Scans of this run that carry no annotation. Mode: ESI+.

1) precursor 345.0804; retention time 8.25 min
121.115:4 137.066:5 149.092:3 166.023:3 173.093:6 173.142:3 228.079:3 248.256:3 255.063:5 256.077:3 265.206:3 266.052:3 269.045:10 270.045:3 283.070:7 284.066:20 285.064:7 287.053:6 294.049:6 295.055:4 297.045:7 311.057:32 312.060:87 313.062:14 315.051:100 316.047:18 317.066:6 329.066:49 330.072:51 331.071:13

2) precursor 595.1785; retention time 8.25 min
117.033:3 145.026:5 147.045:8 163.047:2 167.138:2 177.054:100 178.062:11 179.073:8 207.063:2 239.096:3 285.077:3 287.053:5 288.049:2 321.081:3 321.112:3 339.105:14 340.110:5

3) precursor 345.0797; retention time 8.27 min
166.024:3 269.049:7 283.056:6 284.067:16 284.120:3 285.073:4 287.048:7 294.053:6 297.041:9 298.057:4 299.051:3 301.076:3 311.054:38 312.062:63 313.067:13 314.061:4 315.050:100 316.051:15 317.049:2 329.067:39 330.072:45 331.071:9

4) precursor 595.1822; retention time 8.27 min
91.057:3 129.048:3 145.035:4 147.048:5 151.047:3 163.034:4 164.037:3 177.054:100 178.060:10 179.070:12 195.062:4 197.084:3 207.066:8 208.154:3 237.122:3 239.092:4 287.058:6 313.093:3 321.069:3 339.109:15 340.105:3

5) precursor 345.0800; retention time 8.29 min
166.025:3 269.044:11 270.050:2 283.060:6 284.068:19 285.072:6 287.059:5 294.051:5 295.060:2 297.039:12 298.040:3 311.055:34 312.062:61 313.067:13 315.049:100 316.050:20 329.064:43 330.072:52 331.073:8

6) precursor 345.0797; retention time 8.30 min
269.046:7 283.060:7 284.068:14 285.070:3 287.054:5 294.050:4 297.039:10 301.064:2 311.055:32 312.062:57 313.067:10 314.065:2 315.049:100 316.054:15 329.066:35 330.071:42 331.075:10

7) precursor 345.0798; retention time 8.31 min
166.026:2 256.071:2 269.047:7 283.059:5 284.066:21 285.068:3 287.050:6 294.053:2 297.038:12 298.048:2 299.050:2 301.068:2 311.055:34 312.061:61 313.064:12 314.068:3 315.048:100 316.053:17 329.064:38 330.072:56 331.070:9

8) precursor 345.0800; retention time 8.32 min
166.027:3 269.046:8 270.049:2 283.059:7 284.067:17 285.072:4 287.054:5 294.051:4 297.040:9 298.044:3 299.042:2 311.054:33 312.061:65 313.065:11 314.079:2 315.048:100 315.180:2 316.052:19 317.047:3 329.064:38 330.072:53 331.078:9

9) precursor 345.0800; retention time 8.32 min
269.041:7 283.060:7 284.066:22 285.065:6 287.053:6 294.052:3 295.054:2 297.040:9 301.068:3 311.055:26 312.062:55 313.066:15 314.072:3 315.050:100 316.050:18 317.052:3 329.065:46 330.073:51 331.075:8

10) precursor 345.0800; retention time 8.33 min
121.026:2 166.023:2 269.043:7 270.045:2 283.061:7 284.066:18 285.070:4 287.052:6 294.056:4 297.043:8 298.050:2 301.064:2 311.055:28 312.062:49 313.064:11 314.077:2 315.049:100 316.053:14 329.067:33 330.073:49 331.072:9

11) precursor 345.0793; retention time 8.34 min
166.025:3 269.044:7 270.045:3 283.057:7 284.067:20 285.074:3 287.053:10 294.053:4 297.040:11 298.041:2 311.053:33 312.061:64 313.067:15 314.066:5 315.049:100 316.052:17 317.056:4 329.065:41 330.071:55 331.071:7

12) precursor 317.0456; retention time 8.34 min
119.086:5 125.089:5 131.084:7 145.107:4 168.004:5 169.097:5 175.121:9 187.139:7 263.162:6 285.035:6 302.040:100 303.039:16 303.109:6 304.037:6

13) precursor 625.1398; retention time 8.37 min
177.054:100 178.059:12 208.129:4 241.222:4 287.056:17 288.046:6 301.078:4 321.100:7 339.100:9 340.129:6 341.099:4 386.179:4

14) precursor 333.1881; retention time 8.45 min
81.069:61 93.070:10 95.086:30 105.070:14 107.086:18 109.063:16 109.099:17 111.044:9 111.079:8 119.083:20 121.065:11 121.104:12 133.101:31 135.079:36 137.058:100 138.065:11 145.101:18 147.115:25 149.097:11 149.133:11 159.114:38 161.099:8 161.126:18 163.075:15 171.120:14 175.109:12 175.147:12 183.113:12 185.135:13 189.090:8 197.130:15 203.144:11 227.138:8 237.130:9 269.188:14 297.188:8

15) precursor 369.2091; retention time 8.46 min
81.069:14 95.086:8 107.088:9 109.064:7 119.087:11 123.079:6 133.098:7 135.079:7 137.061:100 138.071:12 145.098:6 157.108:6 159.112:10 161.096:8 161.130:12 163.076:8 171.112:6 175.114:12 177.125:9 185.130:9 187.147:6 189.165:7 199.121:7 205.159:7 211.148:5 213.119:7 217.123:12 227.117:6 251.179:11 255.191:6 261.159:8 269.185:36 270.191:6 279.178:15 297.185:24 315.194:10

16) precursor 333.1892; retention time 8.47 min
79.055:6 81.069:47 93.072:6 95.086:15 105.067:11 107.086:15 109.063:25 111.040:5 113.024:5 119.084:13 121.100:13 123.045:8 133.101:11 135.079:22 135.116:5 137.059:100 138.062:8 145.097:13 147.114:11 159.116:18 161.128:9 163.075:9 173.095:6 173.131:6 175.144:10 177.127:12 185.094:6 185.134:9 187.150:6 197.131:6 199.143:5 209.132:6 237.120:6 269.193:17 279.174:5 297.196:8

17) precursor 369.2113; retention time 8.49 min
81.069:17 95.085:9 107.087:8 109.064:13 109.103:6 121.101:6 123.077:6 133.105:8 135.079:12 137.060:100 138.064:14 145.102:8 147.116:7 159.116:17 161.113:7 163.077:15 173.129:7 175.107:6 175.142:7 177.127:15 185.136:9 187.149:11 188.151:6 189.090:6 199.147:6 203.142:6 205.161:11 251.175:9 269.190:27 270.198:10 273.182:6 279.177:17 287.198:6 297.187:36 298.190:6 315.193:13

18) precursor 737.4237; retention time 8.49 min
137.059:8 285.194:2 287.202:5 297.184:10 298.188:3 315.195:46 316.193:9 333.204:100 334.207:19 335.215:3 351.216:5 369.225:10 370.229:2

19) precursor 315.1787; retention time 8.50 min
81.070:72 93.069:17 95.085:31 105.069:29 107.084:28 109.062:23 113.024:21 119.085:31 121.101:12 131.087:15 133.101:15 135.080:30 137.060:100 143.086:21 145.101:52 157.100:36 159.119:59 161.096:33 161.126:15 173.100:12 175.111:44 176.114:15 183.114:14 185.100:25 185.129:34 187.149:39 209.129:21 213.127:22 227.144:34 237.128:13 239.138:17 251.179:37 269.190:43 270.189:12 279.170:35 297.187:22

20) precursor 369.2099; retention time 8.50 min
81.070:17 93.070:4 95.086:6 105.069:6 107.086:6 109.066:7 109.098:4 111.045:5 119.087:5 121.101:4 123.042:5 135.079:8 137.059:100 138.063:8 145.100:6 147.114:7 159.115:12 161.095:6 161.133:7 163.075:9 175.108:7 177.126:10 185.131:11 187.147:9 191.151:4 205.162:4 227.144:5 241.157:5 269.189:33 270.197:12 279.178:11 285.183:5 287.198:5 297.182:28 298.188:8 315.194:16

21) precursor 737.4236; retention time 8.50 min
137.059:6 269.190:2 287.198:4 297.183:10 298.184:2 315.195:39 316.198:8 333.206:100 334.210:19 351.218:5 369.230:8 370.229:2

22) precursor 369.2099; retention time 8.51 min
81.071:9 95.085:11 105.068:7 109.063:7 111.043:5 113.022:5 119.085:5 121.098:9 133.099:5 135.078:9 137.060:100 138.062:11 145.103:8 157.100:8 159.115:14 161.130:8 163.072:8 173.125:5 175.111:9 177.126:11 177.164:5 185.129:12 187.151:5 203.140:6 205.155:5 215.145:6 251.174:13 255.173:7 269.191:35 270.191:6 279.170:13 280.174:5 287.197:5 297.184:27 298.182:10 315.197:10

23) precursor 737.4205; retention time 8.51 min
137.061:6 269.184:2 279.172:2 285.186:3 287.204:3 297.185:13 298.187:3 315.196:46 316.200:8 333.205:100 334.210:18 335.202:3 351.215:5 369.227:12

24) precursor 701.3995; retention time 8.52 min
137.058:11 207.070:4 269.192:4 279.169:6 280.182:2 287.196:5 297.183:29 298.189:6 315.195:79 316.198:13 317.204:3 331.081:5 332.083:3 333.204:100 334.210:21 335.215:2 351.218:3 369.228:9 370.233:3

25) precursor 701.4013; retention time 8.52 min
137.058:10 207.063:4 251.173:3 269.183:4 279.175:6 280.179:2 287.198:5 297.184:34 298.189:7 315.194:71 316.198:20 317.180:2 317.220:2 331.079:7 332.087:2 333.205:100 334.209:16 335.204:2 351.210:4 369.227:10

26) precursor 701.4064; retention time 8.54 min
137.061:9 159.110:4 189.090:2 207.065:10 269.188:5 279.176:7 285.189:2 287.198:5 297.180:30 298.184:7 315.195:68 316.194:15 317.210:3 331.076:11 332.078:6 333.204:100 334.211:20 335.211:3 351.216:7 369.227:9 370.230:4

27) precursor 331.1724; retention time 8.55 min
69.031:12 81.070:57 93.069:10 95.085:20 105.072:12 107.085:23 109.065:20 119.085:22 121.100:14 133.101:24 135.082:27 137.060:100 145.102:21 147.119:17 157.104:15 159.115:66 163.073:16 173.099:15 173.129:13 175.110:19 175.147:20 177.129:17 185.130:20 187.149:13 195.118:12 197.134:12 203.145:11 213.132:12 227.139:19 241.122:11 251.176:12 261.160:26 269.193:19 279.182:19 285.188:12 297.184:17

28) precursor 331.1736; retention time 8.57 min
69.033:18 79.054:11 81.069:31 93.070:16 95.087:17 107.081:15 109.066:16 109.101:13 119.087:21 121.101:11 123.083:11 135.081:20 137.058:100 145.103:17 147.115:19 157.097:11 159.117:24 161.127:13 169.099:13 175.117:11 175.148:25 177.130:16 185.130:11 187.146:18 197.130:11 201.124:15 213.130:12 225.132:10 227.101:15 227.134:16 237.125:10 251.173:11 267.185:15 269.193:24 279.173:19 297.188:13

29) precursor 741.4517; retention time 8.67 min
203.178:3 205.148:2 243.163:3 271.202:4 289.211:8 291.195:4 299.197:23 299.300:2 300.210:2 300.240:3 316.203:2 317.210:95 318.215:20 319.217:3 333.209:4 335.221:100 335.367:2 336.222:24 337.231:3 353.234:34 354.230:7 354.295:3 371.242:3 372.246:4 388.268:2

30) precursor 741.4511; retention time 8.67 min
203.179:3 271.212:4 289.215:6 291.191:3 299.201:18 300.200:4 317.210:100 318.215:22 319.214:4 333.208:2 334.206:3 335.222:91 336.225:24 337.234:3 353.230:35 354.232:8 355.238:3 371.242:5 388.287:3 389.268:2

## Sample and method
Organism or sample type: Eremophila conglomerata
Mass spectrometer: micrOTOF-Q II
Setting: eremean
Phylogenetic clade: h12
Material: leaf extract
Data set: Plant tribe Myoporeae: 291 species and subspecies
Accession: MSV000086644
